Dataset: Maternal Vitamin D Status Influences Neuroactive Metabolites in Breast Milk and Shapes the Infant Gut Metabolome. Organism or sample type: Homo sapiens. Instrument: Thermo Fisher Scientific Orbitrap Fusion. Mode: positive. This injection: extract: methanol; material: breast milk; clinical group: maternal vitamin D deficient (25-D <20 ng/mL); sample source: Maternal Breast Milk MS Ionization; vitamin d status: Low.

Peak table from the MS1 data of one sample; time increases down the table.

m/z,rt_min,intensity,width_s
475.3767,27.65,1.7e4,3
146.9803,27.67,7.6e4,156
256.2635,27.70,6.8e4,12
147.0652,27.70,6.3e4,8
427.2452,27.70,1.2e4,12
147.0652,27.78,5.9e4,14
207.1240,27.78,2.5e4,177
479.3701,27.80,1.8e4,3
162.0761,27.81,6.0e4,189
235.6339,27.84,2.3e4,6
434.3012,27.86,6.3e4,53
305.2475,27.86,1.1e4,12
371.2927,27.87,1.4e4,10
478.3992,27.90,4.7e4,30
503.4305,27.90,1.9e4,28
214.6189,27.90,1.3e4,17
236.6316,27.90,1.6e4,16
596.9410,27.92,2.1e4,14
239.2369,27.93,2.4e4,14
595.4050,27.93,1.2e4,14
625.5574,27.95,6.2e4,10
315.2802,27.95,5.4e4,9
359.7459,27.95,5.0e4,11
255.2319,27.95,2.2e4,14
525.3801,27.95,1.7e4,10
255.6455,27.95,1.5e4,13
454.3971,27.95,1.4e4,14
371.3418,27.95,1.2e4,8
235.6339,27.96,3.3e4,9
236.1299,27.98,6.2e4,15
147.0652,27.98,5.5e4,2
359.2443,27.99,9.7e4,11
524.3821,27.99,4.6e4,10
626.5605,27.99,2.6e4,10
596.4394,27.99,2.4e4,18
525.8818,27.99,1.1e4,8
360.2419,28.00,3.3e4,10
451.8150,28.00,1.9e4,32
257.2475,28.01,1.6e4,13
531.4074,28.01,1.5e4,5
616.4670,28.01,1.3e4,5
434.3011,28.02,6.1e4,11
147.0652,28.02,5.1e4,13
500.4214,28.02,1.9e4,4
353.2664,28.02,1.4e4,5
597.4389,28.02,1.3e4,16
235.6339,28.03,3.0e4,6
190.0009,28.03,1.7e4,16
431.3017,28.04,1.8e4,32
111.5220,28.04,1.3e4,12
486.3865,28.07,1.6e4,4
573.4539,28.07,1.4e4,6
452.3164,28.07,1.3e4,22
603.4915,28.08,6.5e4,21
146.9803,28.11,9.1e4,6
202.1802,28.14,2.4e4,18
435.2950,28.14,3.5e4,12
543.4074,28.14,3.0e4,10
459.3855,28.14,2.6e4,21
547.4387,28.14,2.4e4,10
577.3946,28.14,1.8e4,15
618.4825,28.14,1.8e4,2
371.2276,28.14,1.3e4,3
337.1672,28.17,3.2e4,12
190.9573,28.21,9.6e4,197
147.9311,28.21,7.8e4,6
188.9577,28.22,9.3e4,172
129.0546,28.24,6.0e4,38
371.3282,28.24,5.4e4,10
147.0651,28.24,4.4e4,2
579.4611,28.24,4.2e4,9
453.3936,28.24,4.0e4,21
339.1626,28.24,1.5e4,10
470.4202,28.24,1.5e4,20
500.4213,28.27,2.2e4,7
641.4778,28.27,1.5e4,4
371.3290,28.28,4.5e4,9
626.5609,28.29,1.4e4,3
111.0203,28.31,9.5e4,4
434.3013,28.35,7.0e4,3
643.5864,28.35,5.7e4,3
617.4800,28.35,3.4e4,3
625.5575,28.35,3.2e4,2
615.4645,28.35,3.1e4,2
547.4388,28.35,3.0e4,2
473.3837,28.35,2.5e4,2
545.4232,28.35,2.2e4,3
639.5553,28.35,2.1e4,3
605.4259,28.35,1.8e4,2
533.3867,28.35,1.7e4,3
580.4646,28.35,1.7e4,2
641.5713,28.35,1.4e4,2
236.1299,28.35,1.4e4,8
486.3868,28.35,1.4e4,3
595.4052,28.35,1.4e4,12
517.3918,28.35,1.2e4,2
602.4467,28.35,1.1e4,2
459.3945,28.36,1.7e4,7
641.4775,28.36,1.4e4,2
637.3038,28.36,1.4e4,2
332.2876,28.36,1.3e4,2
146.9803,28.37,8.2e4,4
167.9413,28.37,1.3e4,42
353.2662,28.40,3.0e4,3
371.3326,28.40,1.5e4,4
626.5604,28.40,1.3e4,3
146.9803,28.40,8.2e4,6
339.2893,28.40,7.2e4,8
371.3287,28.40,5.5e4,5
331.2843,28.40,5.4e4,3
478.3993,28.40,4.2e4,3
485.3837,28.40,4.2e4,4
147.0652,28.40,4.1e4,13
531.4075,28.40,1.3e4,12
111.0203,28.43,6.4e4,3
147.9311,28.45,7.3e4,10
165.9417,28.45,1.6e4,43
371.2965,28.49,1.3e4,10
405.3213,28.50,1.3e4,7
147.9311,28.51,7.8e4,6
434.3013,28.51,5.4e4,10
371.3288,28.51,4.2e4,20
357.3000,28.51,3.6e4,6
337.1672,28.51,3.3e4,16
281.2475,28.51,2.1e4,14
618.4821,28.51,1.4e4,3
470.4202,28.51,1.4e4,10
544.4099,28.51,1.2e4,23
190.9573,28.53,9.8e4,54
149.9308,28.54,7.7e4,209
121.9662,28.54,2.7e4,170
416.3733,28.54,5.4e4,9
547.4388,28.54,2.6e4,6
475.3758,28.54,2.0e4,9
580.4647,28.54,1.7e4,2
641.4777,28.54,1.4e4,6
428.3549,28.54,1.2e4,7
147.9311,28.60,7.3e4,6
149.9308,28.60,6.6e4,29
139.9879,28.60,4.9e4,11
551.6314,28.60,1.9e4,3
425.2873,28.60,1.7e4,7
354.3366,28.60,1.5e4,18
501.3758,28.60,1.5e4,12
602.4464,28.60,1.4e4,7
523.6004,28.60,1.2e4,2
371.2969,28.61,1.4e4,20
146.9803,28.63,8.9e4,17
111.0203,28.68,7.7e4,4
457.3498,28.68,3.2e4,8
139.9879,28.71,5.8e4,26
147.0652,28.71,3.4e4,7
307.6914,28.71,2.1e4,24
435.3678,28.71,1.5e4,11
408.3683,28.71,1.3e4,7
459.3945,28.73,1.3e4,13
111.0203,28.74,8.2e4,7
391.3417,28.75,2.5e4,10
601.4431,28.75,3.0e4,7
617.4802,28.75,2.7e4,10
413.3237,28.75,2.7e4,9
434.3012,28.76,4.0e4,17
147.0652,28.76,3.4e4,9
123.9644,28.81,1.4e4,211
639.5555,28.84,1.9e4,2
391.2033,28.84,1.3e4,17
371.3006,28.87,2.1e4,19
146.9803,28.87,8.4e4,2
459.3857,28.88,1.9e4,5
522.5968,28.89,1.6e4,9
531.4076,28.89,1.3e4,8
111.0203,28.91,7.9e4,7
129.0546,28.93,3.4e4,12
195.0877,28.94,2.9e4,10
147.0652,28.94,2.8e4,6
371.3005,28.96,1.9e4,14
174.0761,28.98,1.8e4,45
616.4673,28.99,1.4e4,2
641.5710,28.99,1.2e4,8
111.0203,29.02,7.9e4,4
146.9803,29.05,8.8e4,8
481.2615,29.06,1.5e4,2
111.0205,29.07,6.6e4,2
149.9308,29.10,5.0e4,6
434.3011,29.14,2.6e4,12
146.9803,29.14,8.4e4,3
146.9803,29.21,9.9e4,6
603.4820,29.21,9.3e4,16
550.6282,29.21,5.2e4,2
129.0546,29.21,4.3e4,8
543.4076,29.21,4.1e4,5
617.4801,29.21,3.8e4,5
207.1241,29.21,3.5e4,123
147.0652,29.21,3.4e4,94
327.7033,29.21,2.8e4,19
500.4122,29.21,2.1e4,4
616.4674,29.21,1.9e4,2
573.4545,29.21,1.7e4,2
641.5709,29.21,1.4e4,16
602.4467,29.21,1.4e4,2
413.3236,29.21,1.3e4,9
308.6890,29.21,1.2e4,21
471.3684,29.21,1.1e4,3
523.8728,29.27,1.3e4,17
146.9803,29.28,9.5e4,4
129.0546,29.28,3.2e4,4
371.1011,29.29,1.4e4,11
121.9662,29.29,3.0e4,106
307.1900,29.30,7.9e4,39
139.9879,29.30,6.5e4,23
643.5865,29.30,5.4e4,12
485.3837,29.30,4.8e4,16
604.4855,29.30,4.3e4,12
308.1878,29.30,3.2e4,63
547.4389,29.30,2.4e4,7
459.3856,29.30,2.4e4,6
473.3838,29.30,1.9e4,12
503.4307,29.30,1.8e4,3
459.3947,29.30,1.4e4,3
595.4053,29.30,1.2e4,12
371.3003,29.33,1.8e4,5
146.9803,29.34,9.0e4,2
439.3205,29.34,1.6e4,12
146.0812,29.34,1.1e4,6
111.0205,29.36,9.0e4,5
434.3007,29.36,2.6e4,15
551.6316,29.37,1.4e4,11
561.4179,29.37,1.2e4,14
393.2095,29.38,3.9e4,39
545.4233,29.38,2.0e4,13
137.0249,29.38,1.9e4,70
533.3869,29.38,1.3e4,12
371.3005,29.39,1.9e4,12
146.9803,29.41,9.7e4,6
129.0546,29.41,3.9e4,39
371.2970,29.41,1.2e4,5
522.5968,29.42,2.3e4,12
434.3016,29.42,2.2e4,9
639.5553,29.42,1.7e4,12
618.4827,29.42,1.4e4,12
306.1604,29.42,1.4e4,12
262.1342,29.42,1.2e4,39
444.4045,29.42,1.1e4,11
605.4259,29.42,1.7e4,17
195.0877,29.45,3.3e4,88
145.9855,29.45,1.1e4,139
111.0203,29.49,7.8e4,6
146.9803,29.50,9.2e4,3
371.2970,29.50,1.7e4,3
146.9803,29.54,8.6e4,2
371.3005,29.54,2.0e4,8
434.3011,29.58,1.7e4,12
146.9803,29.58,8.6e4,5
111.0203,29.64,6.9e4,7
146.9803,29.66,8.4e4,3
111.0204,29.68,6.7e4,3
141.9833,29.68,2.5e4,27
481.2617,29.70,1.7e4,6
166.0975,29.70,1.5e4,282
365.1572,29.70,1.2e4,10
331.2091,29.70,1.6e4,4
616.4672,29.70,1.4e4,2
641.5708,29.70,1.2e4,3
111.0203,29.72,7.1e4,3
111.0203,29.81,7.0e4,4
371.3008,29.82,1.9e4,13
111.0204,29.83,6.4e4,5
475.3758,29.85,1.7e4,7
565.4434,29.88,6.3e4,7
409.2714,29.88,2.7e4,9
601.4432,29.88,2.2e4,6
641.4780,29.88,2.0e4,6
521.4175,29.88,1.3e4,9
395.3038,29.88,1.3e4,7
437.2356,29.89,2.4e4,15
184.9856,29.90,1.6e4,50
434.3010,29.90,1.6e4,4
453.3938,29.91,2.1e4,7
639.5553,29.91,1.6e4,5
111.0203,29.94,8.2e4,5
100.5100,29.96,1.3e4,21
129.0546,29.98,3.0e4,2
618.4828,29.98,1.8e4,3
473.3840,29.98,1.7e4,3
132.1019,29.99,2.0e4,21
174.0761,29.99,1.7e4,14
118.0863,29.99,1.2e4,9
349.1833,30.02,5.5e4,61
144.0655,30.02,2.4e4,26
500.4124,30.02,1.3e4,3
112.0180,30.03,3.4e4,36
129.0546,30.03,3.2e4,4
434.3006,30.03,1.6e4,7
551.6317,30.03,1.6e4,8
174.0761,30.03,1.5e4,10
149.9308,30.08,5.4e4,60
111.0203,30.09,6.8e4,4
459.3947,30.09,1.3e4,6
371.3006,30.12,1.7e4,7
111.0203,30.14,7.1e4,6
165.9417,30.14,1.2e4,35
428.3548,30.15,1.1e4,18
111.0203,30.19,6.7e4,4
416.3734,30.22,5.3e4,12
427.3611,30.22,4.7e4,12
174.0761,30.22,1.4e4,5
188.9577,30.23,7.3e4,113
149.9308,30.23,5.8e4,126
380.2093,30.23,3.0e4,3
547.4390,30.23,2.6e4,3
507.4018,30.23,2.4e4,3
283.2632,30.23,2.1e4,17
641.4780,30.23,2.0e4,3
459.3858,30.23,1.8e4,2
434.3011,30.23,1.7e4,10
455.4094,30.23,1.4e4,4
470.4203,30.23,1.2e4,10
146.9803,30.26,7.5e4,6
190.9573,30.26,7.3e4,125
147.9311,30.27,5.8e4,119
371.3008,30.28,2.2e4,3
146.9803,30.30,7.2e4,2
284.2948,30.32,1.9e4,18
500.4214,30.34,1.5e4,10
111.0203,30.37,8.8e4,2
111.0203,30.44,7.0e4,5
550.6282,30.45,3.8e4,8
129.0546,30.45,3.4e4,26
522.5967,30.45,2.5e4,3
341.3050,30.45,1.8e4,8
174.0761,30.45,1.6e4,20
141.9833,30.46,2.8e4,34
139.9879,30.47,6.8e4,23
121.9662,30.47,2.4e4,8
146.9803,30.47,8.7e4,10
500.4122,30.47,1.9e4,14
639.5553,30.47,1.7e4,6
434.3010,30.47,1.7e4,5
618.4828,30.47,1.4e4,5
149.0233,30.47,1.2e4,32
525.2878,30.47,1.1e4,14
111.0203,30.50,8.5e4,4
112.0180,30.53,3.7e4,19
121.9662,30.53,1.8e4,2
203.0811,30.54,5.7e4,183
565.4435,30.58,3.6e4,12
129.0546,30.58,2.7e4,15
121.9662,30.58,2.5e4,17
434.3011,30.58,1.5e4,3
111.0203,30.62,8.8e4,6
311.3138,30.62,1.6e4,12
146.9803,30.64,8.5e4,4
112.0180,30.64,4.1e4,28
310.3104,30.68,7.3e4,11
371.3001,30.68,2.0e4,3
500.4123,30.68,1.5e4,5
434.3014,30.68,1.4e4,7
618.4830,30.68,1.3e4,7
111.0204,30.70,8.1e4,4
146.9803,30.77,8.0e4,5
111.0203,30.78,7.3e4,3
371.3009,30.82,2.1e4,4
111.0203,30.83,7.9e4,8
499.4183,30.87,8.3e4,6
477.4052,30.87,5.9e4,9
371.3010,30.87,2.0e4,3
459.3857,30.87,1.7e4,3
641.5706,30.87,1.2e4,3
475.3758,30.87,1.1e4,3
139.9879,30.88,7.0e4,12
174.0761,30.88,1.4e4,21
129.0546,30.92,3.3e4,3
615.4646,30.92,3.2e4,3
604.4855,30.92,3.1e4,13
617.4803,30.92,2.9e4,6
241.1798,30.92,2.6e4,97
437.2357,30.92,2.2e4,28
644.5893,30.92,2.1e4,8
577.3949,30.92,1.9e4,3
641.4779,30.92,1.5e4,6
551.6315,30.92,1.5e4,6
434.3007,30.92,1.4e4,7
500.4214,30.92,1.3e4,7
605.4261,30.92,1.3e4,8
533.3869,30.92,1.2e4,6
531.4077,30.92,1.2e4,6
365.1572,30.92,1.1e4,17
308.6892,30.92,1.2e4,5
111.0203,30.96,8.2e4,1
308.1878,30.96,3.7e4,26
114.0914,30.96,3.4e4,31
147.0652,30.96,2.5e4,21
184.9856,30.96,2.0e4,28
146.9803,30.97,9.3e4,14
338.3417,30.97,9.1e4,3
305.1571,30.97,7.7e4,28
247.1666,30.97,6.2e4,85
162.0761,30.97,6.0e4,80
349.1833,30.97,5.0e4,20
393.2094,30.97,3.4e4,14
